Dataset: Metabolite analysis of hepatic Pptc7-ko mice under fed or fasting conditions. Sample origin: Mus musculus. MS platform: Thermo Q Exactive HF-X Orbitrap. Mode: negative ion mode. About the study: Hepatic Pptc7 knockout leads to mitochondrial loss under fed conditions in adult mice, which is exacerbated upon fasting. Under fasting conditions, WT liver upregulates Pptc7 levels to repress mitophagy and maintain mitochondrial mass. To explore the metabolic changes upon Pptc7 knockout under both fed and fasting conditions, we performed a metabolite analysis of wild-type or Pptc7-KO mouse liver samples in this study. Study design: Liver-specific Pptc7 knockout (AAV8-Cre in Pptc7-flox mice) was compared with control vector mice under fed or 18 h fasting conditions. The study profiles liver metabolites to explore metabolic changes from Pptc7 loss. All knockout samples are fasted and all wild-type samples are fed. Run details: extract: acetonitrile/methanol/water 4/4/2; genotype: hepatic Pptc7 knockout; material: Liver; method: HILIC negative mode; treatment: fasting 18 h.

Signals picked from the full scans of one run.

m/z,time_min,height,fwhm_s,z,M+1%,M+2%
101.0597,2.24,1.7e6,14,-,-,-
723.4786,2.24,1.7e6,8,2,108,-
740.5231,2.24,1.7e6,12,1,38,-
541.9778,2.24,1.6e6,7,1,31,-
788.5235,2.24,1.6e6,17,1,49,-
201.1126,2.24,1.5e6,7,-,-,-
157.1225,2.24,1.4e6,8,-,-,-
315.1743,2.24,1.4e6,16,-,-,-
216.1236,2.24,1.3e6,23,-,-,-
550.3607,2.24,1.1e6,9,1,35,-
439.1942,2.24,1.1e6,18,-,-,-
130.0864,2.24,8.4e5,19,-,-,-
328.9635,2.24,8.2e5,8,-,-,-
304.9999,2.24,7.9e5,9,-,-,-
171.1382,2.24,7.7e5,8,-,-,-
377.1967,2.24,7.4e5,11,-,-,-
177.0216,2.24,7.0e5,6,-,-,-
736.4904,2.24,6.8e5,12,-,-,-
250.9862,2.24,6.6e5,9,-,-,-
134.0171,2.24,6.5e5,4,-,-,-
533.1860,2.24,4.9e6,16,1,23,-
135.9700,2.24,3.7e6,20,-,-,-
352.8576,2.24,3.5e6,10,1,21,16
430.8350,2.24,3.4e6,9,1,31,20
572.8051,2.24,3.0e6,18,1,36,30
714.5080,2.24,2.4e6,27,1,61,20
512.8381,2.24,2.3e6,31,1,39,32
111.0190,2.24,2.1e6,19,-,-,-
275.9301,2.24,2.0e6,8,-,-,-
463.9996,2.24,1.8e6,9,1,30,-
398.1313,2.24,1.7e6,25,1,26,-
470.8277,2.24,1.7e6,18,-,-,-
440.1055,2.24,1.7e6,13,1,19,-
186.1128,2.24,1.6e6,7,-,-,-
115.0390,2.24,1.5e6,5,-,-,-
313.8975,2.24,1.5e6,14,-,-,-
279.2326,2.24,1.4e6,50,-,-,-
522.3293,2.24,1.3e6,24,1,43,-
125.0234,2.24,1.3e6,13,-,-,-
434.8062,2.24,1.2e6,32,1,37,-
386.0772,2.24,1.1e6,14,-,-,-
214.1080,2.24,1.1e6,9,-,-,-
145.0860,2.24,1.0e6,9,-,-,-
104.0165,2.24,9.9e5,9,-,-,-
508.8125,2.24,9.8e5,10,-,-,-
83.0240,2.24,9.6e5,36,-,-,-
143.1068,2.24,8.3e5,10,-,-,-
171.1018,2.24,8.3e5,37,-,-,-
632.7720,2.24,7.8e5,13,1,48,-
313.1192,2.24,7.6e5,5,-,-,-
253.2170,2.24,7.5e5,32,-,-,-
166.0535,2.24,7.4e5,39,-,-,-
512.7837,2.24,7.1e5,17,-,-,-
810.5288,2.24,6.6e5,22,1,55,-
490.8015,2.24,6.5e5,8,-,-,-
346.0628,2.24,6.3e5,20,-,-,-
265.1477,2.24,6.2e5,42,-,-,-
174.9539,2.25,5.0e6,23,-,-,-
494.8278,2.25,2.6e6,46,1,40,25
392.8505,2.25,2.2e6,52,-,-,-
452.8170,2.25,2.1e6,27,1,30,-
155.9460,2.25,1.9e6,23,-,-,-
412.8243,2.25,1.4e6,9,1,26,-
156.9432,2.25,1.3e6,23,-,-,-
74.0236,2.25,9.7e5,25,-,-,-
231.0191,2.25,6.9e5,10,-,-,-
71.0127,2.26,1.4e6,46,-,-,-
214.9135,2.26,1.3e6,16,-,-,-
185.0117,2.27,3.1e6,21,-,-,-
188.9855,2.27,6.3e5,28,-,-,-
314.8732,2.28,2.8e6,75,-,-,-
374.8396,2.28,7.7e5,23,-,-,-
393.8499,2.28,6.1e5,20,-,-,-
376.8903,2.29,1.1e6,20,-,-,-
594.7874,2.29,1.0e6,22,1,52,-
229.5371,2.30,7.2e5,20,-,-,-
107.0353,2.31,2.9e6,14,-,-,-
229.0353,2.32,3.1e6,22,-,-,-
396.9305,2.32,1.4e6,19,-,-,-
276.9426,2.32,8.3e5,14,-,-,-
234.9755,2.32,7.8e5,23,-,-,-
336.9636,2.32,7.3e5,19,-,-,-
450.8349,2.32,6.7e5,23,-,-,-
672.7643,2.32,6.2e5,21,-,-,-
392.9049,2.33,2.5e6,23,1,25,16
267.0928,2.33,2.4e6,22,-,-,-
332.8837,2.33,2.3e6,55,1,26,-
414.8868,2.33,1.9e6,36,-,-,-
315.9268,2.33,1.9e6,21,-,-,-
474.8534,2.33,1.7e6,39,1,28,-
336.9094,2.33,1.7e6,19,1,20,-
516.8096,2.33,1.2e6,36,-,-,-
534.8201,2.33,8.1e5,18,-,-,-
254.9607,2.34,4.7e6,25,-,-,-
131.0704,2.34,3.0e6,22,-,-,-
254.9063,2.34,2.1e6,51,-,-,-
146.9074,2.34,1.8e6,14,-,-,-
396.8761,2.34,9.3e5,19,-,-,-
125.8991,2.34,8.0e5,7,-,-,-
215.0416,2.34,6.8e5,13,-,-,-
140.0092,2.35,5.3e6,12,-,-,-
183.0152,2.35,1.3e6,12,-,-,-
233.9776,2.35,9.7e5,22,-,-,-
315.8726,2.35,6.5e5,35,-,-,-
147.0289,2.37,2.0e6,10,-,-,-
97.0033,2.37,1.6e6,16,-,-,-
112.0142,2.37,1.2e6,14,-,-,-
172.0355,2.37,1.2e6,11,-,-,-
142.0137,2.37,7.7e5,29,-,-,-
134.0191,2.37,6.8e5,6,-,-,-
195.0867,2.38,6.2e6,20,-,-,-
148.9056,2.38,8.1e5,14,-,-,-
485.3268,2.38,8.5e5,20,-,-,-
226.1443,2.38,7.1e5,10,-,-,-
178.0713,2.39,6.4e5,20,-,-,-
135.0433,2.40,3.1e6,22,-,-,-
516.2886,2.40,2.2e6,19,-,-,-
237.0327,2.40,1.1e6,21,-,-,-
310.0990,2.40,9.0e5,20,-,-,-
408.0590,2.40,8.5e5,19,-,-,-
119.9750,2.41,3.1e6,25,-,-,-
228.1600,2.42,1.4e6,10,-,-,-
456.8430,2.42,9.2e5,36,-,-,-
330.9014,2.42,7.8e5,20,-,-,-
596.2883,2.43,1.1e6,14,-,-,-
134.0177,2.44,8.7e5,14,-,-,-
114.9353,2.45,5.5e6,9,-,-,-
312.0948,2.45,7.9e5,19,-,-,-
116.9334,2.46,2.4e6,12,-,-,-
134.1454,2.46,1.1e6,9,-,-,-
92.0244,2.46,1.1e6,23,-,-,-
84.9501,2.47,3.6e6,34,-,-,-
133.9457,2.47,1.8e6,16,-,-,-
305.0666,2.47,7.0e5,8,-,-,-
384.1522,2.48,3.9e6,10,1,19,-
134.0193,2.48,6.1e5,3,-,-,-
123.9010,2.49,2.6e6,13,-,-,-
134.0739,2.49,8.4e5,21,-,-,-
171.0421,2.49,7.4e5,11,-,-,-
135.9700,2.50,3.1e6,9,-,-,-
132.8669,2.50,7.2e5,33,-,-,-
356.1209,2.52,9.2e5,12,-,-,-
370.1000,2.53,1.1e6,9,-,-,-
123.9011,2.54,3.0e6,28,-,-,-
116.9335,2.54,2.1e6,6,-,-,-
210.9310,2.54,7.6e5,31,-,-,-
119.9460,2.55,1.3e6,27,-,-,-
213.0374,2.55,9.6e5,10,-,-,-
130.9563,2.55,8.9e5,26,-,-,-
125.8991,2.56,1.1e6,38,-,-,-
116.9717,2.57,1.1e6,23,-,-,-
286.9117,2.57,6.2e5,25,-,-,-
112.9982,2.61,9.8e5,12,-,-,-
291.0208,2.63,1.4e6,17,-,-,-
135.9700,2.64,2.8e6,3,-,-,-
361.2018,2.64,2.8e6,17,1,24,-
99.0077,2.64,2.4e6,6,-,-,-
199.0581,2.64,2.0e6,20,-,-,-
213.0430,2.64,7.4e5,23,-,-,-
500.2682,2.64,6.3e5,28,-,-,-
116.0244,2.67,1.8e6,146,-,-,-
285.2070,2.67,1.0e6,13,-,-,-
114.9352,2.68,4.9e6,254,-,-,-
91.0291,2.68,1.2e6,24,-,-,-
71.0491,2.68,7.1e5,25,-,-,-
202.0327,2.69,2.2e6,14,-,-,-
186.1128,2.69,1.2e6,11,-,-,-
555.2725,2.69,9.6e5,25,-,-,-
116.9335,2.70,2.2e6,7,-,-,-
124.0006,2.70,2.1e6,124,-,-,-
244.8968,2.70,2.1e6,19,-,-,-
122.9747,2.74,5.3e6,67,-,-,-
116.9334,2.74,2.3e6,6,-,-,-
122.0213,2.74,6.2e5,17,-,-,-
136.0064,2.76,3.7e6,19,-,-,-
91.0291,2.76,1.1e6,8,-,-,-
167.9309,2.79,7.2e5,33,-,-,-
276.9686,2.81,1.5e6,21,-,-,-
185.0060,2.82,6.1e5,18,-,-,-
594.2717,2.86,3.2e6,28,1,34,-
119.9750,2.86,2.6e6,8,-,-,-
509.2886,2.86,1.3e6,21,-,-,-
128.0091,2.86,1.0e6,14,-,-,-
267.1600,2.86,6.9e5,15,-,-,-
154.8752,2.87,8.7e5,3,-,-,-
155.1246,2.87,7.7e5,3,-,-,-
511.5139,2.87,7.4e5,3,-,-,-
513.0125,2.87,7.1e5,3,-,-,-
146.8492,2.87,6.9e5,10,-,-,-
147.0793,2.87,6.7e5,3,-,-,-
140.9071,2.87,6.6e5,11,-,-,-
141.1232,2.87,6.4e5,10,-,-,-
886.5531,2.88,9.2e5,49,1,30,-
515.2680,2.88,8.9e5,23,-,-,-
385.2229,2.89,1.7e6,26,1,23,-
85.0033,2.90,2.4e6,37,-,-,-
116.9334,2.91,2.2e6,107,-,-,-
157.0122,2.92,2.3e6,17,-,-,-
200.1285,2.94,5.1e6,29,1,11,-
507.2725,2.95,2.1e6,20,-,-,-
885.5496,2.95,1.7e6,50,-,-,-
670.2892,2.95,1.1e6,14,-,-,-
119.9750,3.00,2.5e6,20,-,-,-
103.0390,3.00,1.7e6,8,-,-,-
255.9849,3.01,1.4e6,21,-,-,-
256.9770,3.01,1.0e6,18,-,-,-
135.1341,3.01,7.5e5,6,-,-,-
348.0763,3.02,6.7e5,13,-,-,-
347.0728,3.05,4.7e6,15,-,-,-
175.0239,3.05,1.3e6,18,-,-,-
115.0390,3.08,2.6e6,10,-,-,-
111.0189,3.10,3.2e6,10,-,-,-
103.0390,3.10,2.7e6,6,-,-,-
85.0032,3.10,2.1e6,4,-,-,-
91.0291,3.10,1.1e6,12,-,-,-
308.9961,3.12,1.3e6,25,-,-,-
115.0390,3.13,3.1e6,3,-,-,-
299.0370,3.13,1.5e6,25,-,-,-
371.2071,3.13,7.7e5,26,1,26,-
375.0544,3.13,7.7e5,11,-,-,-
217.0337,3.18,5.5e6,25,1,9,-
136.0273,3.18,3.6e6,23,-,-,-
380.1043,3.18,2.3e6,12,-,-,-
85.0032,3.18,1.9e6,3,-,-,-
321.0188,3.18,7.5e5,12,-,-,-
242.8159,3.19,1.0e6,16,-,-,-
402.0861,3.19,7.9e5,10,-,-,-
220.0083,3.21,3.7e6,25,1,7,-
483.0854,3.21,1.7e6,14,-,-,-
135.0021,3.21,1.2e6,14,-,-,-
401.0823,3.22,4.8e6,12,-,-,-
116.0244,3.22,1.7e6,65,-,-,-
91.0290,3.22,1.1e6,3,-,-,-
390.9448,3.22,8.9e5,25,-,-,-
210.0435,3.25,1.3e6,35,-,-,-
281.0357,3.26,1.2e6,28,-,-,-
243.3047,3.26,9.2e5,10,-,-,-
197.9893,3.26,7.5e5,17,-,-,-
122.0237,3.28,8.6e5,24,-,-,-
286.0678,3.28,6.7e5,13,-,-,-
124.0063,3.29,1.6e6,29,-,-,-
333.0936,3.29,1.3e6,21,-,-,-
441.0270,3.29,6.5e5,10,-,-,-
509.1132,3.30,2.0e6,10,1,23,-
382.0074,3.30,1.5e6,15,-,-,-
304.0866,3.30,1.2e6,18,1,19,-
488.1348,3.30,1.0e6,10,-,-,-
308.0622,3.30,1.0e6,21,-,-,-
462.9547,3.30,1.0e6,14,1,21,-
111.0189,3.31,4.5e6,17,-,-,-
331.0780,3.31,3.4e6,12,1,15,-
200.0557,3.31,3.0e6,22,1,11,-
119.9750,3.31,2.2e6,34,-,-,-
152.0344,3.31,2.0e6,18,-,-,-
303.0287,3.31,2.0e6,12,-,-,-
140.0343,3.31,1.7e6,19,-,-,-
91.0290,3.31,1.1e6,4,-,-,-
516.2807,3.31,1.1e6,8,-,-,-
347.1091,3.31,1.0e6,13,-,-,-
361.1249,3.31,9.3e5,28,-,-,-
244.0590,3.31,8.9e5,18,-,-,-
540.9865,3.31,6.7e5,12,-,-,-
385.0317,3.31,6.1e5,10,-,-,-
82.0287,3.32,1.9e6,23,-,-,-
487.1314,3.33,5.1e6,10,-,-,-
407.0680,3.33,1.1e6,10,-,-,-
84.9501,3.34,3.7e6,50,-,-,-
279.0386,3.34,3.5e6,30,-,-,-
135.9700,3.34,3.3e6,39,-,-,-
85.0033,3.34,2.4e6,36,-,-,-
458.9833,3.34,1.3e6,11,-,-,-
347.0469,3.34,9.9e5,20,-,-,-
416.1671,3.34,8.7e5,15,-,-,-
328.0395,3.34,8.0e5,19,-,-,-
359.1093,3.34,6.6e5,11,-,-,-
383.0018,3.34,6.1e5,11,-,-,-
91.0291,3.35,1.1e6,11,-,-,-
168.0327,3.36,1.5e6,18,-,-,-
245.0774,3.39,2.8e6,15,-,-,-
244.8968,3.39,1.9e6,31,-,-,-
134.0462,3.45,2.7e6,48,-,-,-
88.0110,3.46,8.1e5,31,-,-,-
169.0109,3.47,9.7e5,27,-,-,-
516.8097,3.48,1.0e6,100,-,-,-
255.0884,3.48,8.1e5,18,-,-,-
495.8274,3.48,6.7e5,75,-,-,-
140.9854,3.49,4.8e6,4,-,-,-
313.9306,3.51,1.4e6,36,-,-,-
171.9855,3.51,8.4e5,21,-,-,-
209.0660,3.51,6.9e5,18,-,-,-
235.9531,3.51,3.7e6,131,-,-,-
337.2358,3.51,8.4e5,84,-,-,-
146.8493,3.52,6.7e5,3,-,-,-
112.0506,3.53,2.1e6,17,-,-,-
168.0150,3.53,9.6e5,11,-,-,-
112.0506,3.56,1.9e6,5,-,-,-
91.0291,3.56,1.1e6,7,-,-,-
164.0569,3.58,1.1e6,20,-,-,-
197.0423,3.61,1.1e6,25,-,-,-
222.0259,3.61,8.0e5,36,-,-,-
434.8062,3.61,6.4e5,79,-,-,-
135.9700,3.62,3.0e6,12,-,-,-
435.8605,3.62,1.9e6,95,-,-,-
572.8051,3.62,1.3e6,71,-,-,-
305.0227,3.62,1.3e6,89,-,-,-
436.8567,3.62,1.2e6,42,-,-,-
452.8170,3.62,1.0e6,79,1,33,-
474.8534,3.63,1.6e6,137,-,-,-
512.8382,3.63,1.3e6,99,1,43,26
534.8199,3.63,7.8e5,43,-,-,-
594.7873,3.65,9.2e5,91,-,-,-
215.0227,3.65,7.3e5,19,-,-,-
96.9590,3.66,6.9e5,20,-,-,-
251.0782,3.71,6.3e5,27,-,-,-
135.9700,3.72,2.9e6,22,-,-,-
257.1755,3.72,1.4e6,16,1,18,-
516.2812,3.77,1.5e6,11,-,-,-
112.0394,3.81,7.3e5,25,-,-,-
85.0033,3.82,2.2e6,3,-,-,-
137.0347,3.83,1.4e6,33,-,-,-
108.0193,3.84,4.2e6,26,-,-,-
122.9747,3.84,1.7e6,7,-,-,-
151.0587,3.84,1.3e6,11,-,-,-
150.9907,3.86,1.3e6,18,-,-,-
84.9501,3.87,3.5e6,70,-,-,-
87.0077,3.87,3.1e6,4,-,-,-
117.0448,3.88,2.8e6,11,1,9,-
210.1030,3.88,2.4e6,10,1,17,-
91.0291,3.89,1.1e6,4,-,-,-
99.0077,3.90,1.7e6,16,-,-,-
122.9747,3.92,1.4e6,45,-,-,-
150.9929,3.92,9.3e5,3,-,-,-
87.0077,3.93,2.5e6,20,-,-,-
99.0077,3.94,1.7e6,3,-,-,-
150.9044,4.01,3.3e6,18,1,7,-
151.1443,4.01,2.7e6,17,-,-,-
140.9070,4.01,6.3e5,20,-,-,-
91.0291,4.02,1.1e6,7,-,-,-
147.0652,4.02,7.2e5,50,-,-,-
214.0212,4.04,5.1e6,27,-,-,-
152.0225,4.04,3.8e6,26,1,6,-
303.0592,4.04,1.2e6,22,-,-,-
228.0093,4.04,9.6e5,29,-,-,-
206.0816,4.04,9.2e5,62,-,-,-
406.9396,4.04,8.6e5,23,1,23,-
470.8276,4.04,8.1e5,88,-,-,-
341.0150,4.04,6.6e5,21,-,-,-
131.0703,4.05,3.2e6,49,1,8,-
516.2809,4.11,1.4e6,5,-,-,-
102.9709,4.12,1.2e6,4,-,-,-
173.1003,4.12,1.1e6,54,-,-,-
103.1061,4.12,1.1e6,6,-,-,-
154.8750,4.12,6.6e5,4,-,-,-
135.9700,4.14,2.8e6,14,-,-,-
119.9750,4.17,1.8e6,49,-,-,-
91.0291,4.17,1.1e6,7,-,-,-
254.1006,4.18,9.0e5,52,-,-,-
411.1930,4.21,7.8e5,53,1,27,-
103.0195,4.21,6.8e5,11,-,-,-
91.0291,4.22,1.1e6,6,-,-,-
170.0813,4.22,6.3e5,64,-,-,-
116.0244,4.25,1.7e6,10,-,-,-
116.0244,4.28,1.7e6,8,-,-,-
111.0077,4.29,2.3e6,20,-,-,-
165.0184,4.30,1.8e6,50,-,-,-
103.0580,4.30,9.2e5,10,-,-,-
138.0551,4.31,1.6e6,40,-,-,-
131.0340,4.31,1.1e6,47,-,-,-
99.0440,4.32,6.2e5,35,-,-,-
516.2884,4.33,1.9e6,76,-,-,-
121.0284,4.33,1.1e6,63,-,-,-
91.0290,4.34,1.1e6,3,-,-,-
103.0197,4.37,8.3e5,8,-,-,-
78.9178,4.39,3.3e6,4,-,-,-
134.0462,4.43,1.4e6,5,-,-,-
103.0578,4.43,1.1e6,21,-,-,-
91.0291,4.43,1.1e6,7,-,-,-
85.0033,4.46,2.0e6,32,-,-,-
101.0234,4.46,1.6e6,100,-,-,-
116.0243,4.49,1.7e6,10,-,-,-
87.0441,4.49,1.4e6,46,-,-,-
103.0196,4.49,1.0e6,9,-,-,-
162.0412,4.52,1.2e6,16,-,-,-
208.0278,4.52,9.0e5,28,-,-,-
354.9822,4.52,6.8e5,44,-,-,-
91.0291,4.54,1.2e6,10,-,-,-
120.9954,4.54,8.6e5,43,-,-,-
229.0689,4.55,5.2e6,41,-,-,-
117.0547,4.55,1.5e6,21,-,-,-
277.0049,4.59,4.1e6,54,-,-,-
199.0272,4.59,2.3e6,60,1,7,-
418.9215,4.59,6.9e5,30,-,-,-
358.9542,4.60,1.7e6,45,1,19,13
93.0084,4.60,1.4e6,281,-,-,-
85.9985,4.60,1.1e6,330,-,-,-
91.0291,4.72,1.0e6,6,-,-,-
167.8507,4.74,1.5e6,27,-,-,-
80.9287,4.74,6.6e5,15,-,-,-
254.8818,4.74,6.5e5,16,-,-,-
103.0196,4.75,9.8e5,4,-,-,-
